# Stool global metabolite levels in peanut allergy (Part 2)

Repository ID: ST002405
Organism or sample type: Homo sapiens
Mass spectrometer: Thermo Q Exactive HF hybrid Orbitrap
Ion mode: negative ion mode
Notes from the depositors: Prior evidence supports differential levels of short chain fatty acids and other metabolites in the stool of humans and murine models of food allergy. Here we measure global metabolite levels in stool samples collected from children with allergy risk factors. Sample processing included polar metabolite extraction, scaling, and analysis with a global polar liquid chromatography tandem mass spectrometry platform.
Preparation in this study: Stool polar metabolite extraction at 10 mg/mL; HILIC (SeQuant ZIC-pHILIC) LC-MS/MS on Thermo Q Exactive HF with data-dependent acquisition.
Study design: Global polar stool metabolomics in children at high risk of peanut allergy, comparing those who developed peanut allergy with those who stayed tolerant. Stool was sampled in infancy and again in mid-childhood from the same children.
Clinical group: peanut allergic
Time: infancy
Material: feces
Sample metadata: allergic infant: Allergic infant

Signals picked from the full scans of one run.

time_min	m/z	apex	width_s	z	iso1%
10.89	257.0338	4.5e4	8	-	-
10.89	135.0444	4.3e4	7	-	-
10.92	153.0187	2.3e5	11	-	-
10.92	123.0606	1.8e5	10	-	-
10.92	343.0880	8.5e4	20	-	-
10.92	115.5367	8.4e4	14	-	-
10.92	158.0429	6.4e4	12	-	-
10.92	133.0135	5.8e4	11	-	-
10.92	399.0944	5.6e4	14	-	-
10.92	545.1727	5.4e4	21	-	-
10.92	213.0402	4.3e4	27	-	-
10.94	195.0006	2.4e5	15	-	-
10.94	298.1141	1.1e5	18	-	-
10.94	176.0437	1.1e5	18	-	-
10.94	118.0729	1.0e5	15	-	-
10.94	87.0076	1.0e5	10	-	-
10.94	391.1096	8.3e4	12	-	-
10.94	118.0264	8.3e4	12	-	-
10.94	102.0552	8.1e4	18	-	-
10.94	115.0756	7.8e4	14	-	-
10.94	154.0265	6.0e4	18	-	-
10.94	103.9981	5.0e4	11	-	-
10.94	122.0239	4.7e4	8	-	-
10.94	240.0510	4.2e4	18	-	-
10.96	373.0983	1.1e5	11	-	-
10.96	415.1092	9.1e4	21	-	-
10.96	162.0482	8.5e4	17	-	-
10.96	355.0879	7.7e4	35	-	-
10.96	369.0674	7.5e4	10	-	-
10.96	176.9968	6.9e4	18	-	-
10.96	243.0505	4.6e4	14	-	-
10.96	92.0205	4.3e4	12	-	-
10.96	99.0440	4.2e4	12	-	-
10.96	507.1571	4.2e4	7	-	-
10.98	216.0181	1.1e5	22	2	37
10.98	171.0294	6.0e4	29	-	-
10.98	117.0549	5.7e4	23	-	-
10.98	208.0647	5.6e4	10	-	-
11.00	87.0441	2.5e5	22	-	-
11.00	165.0549	1.8e5	63	-	-
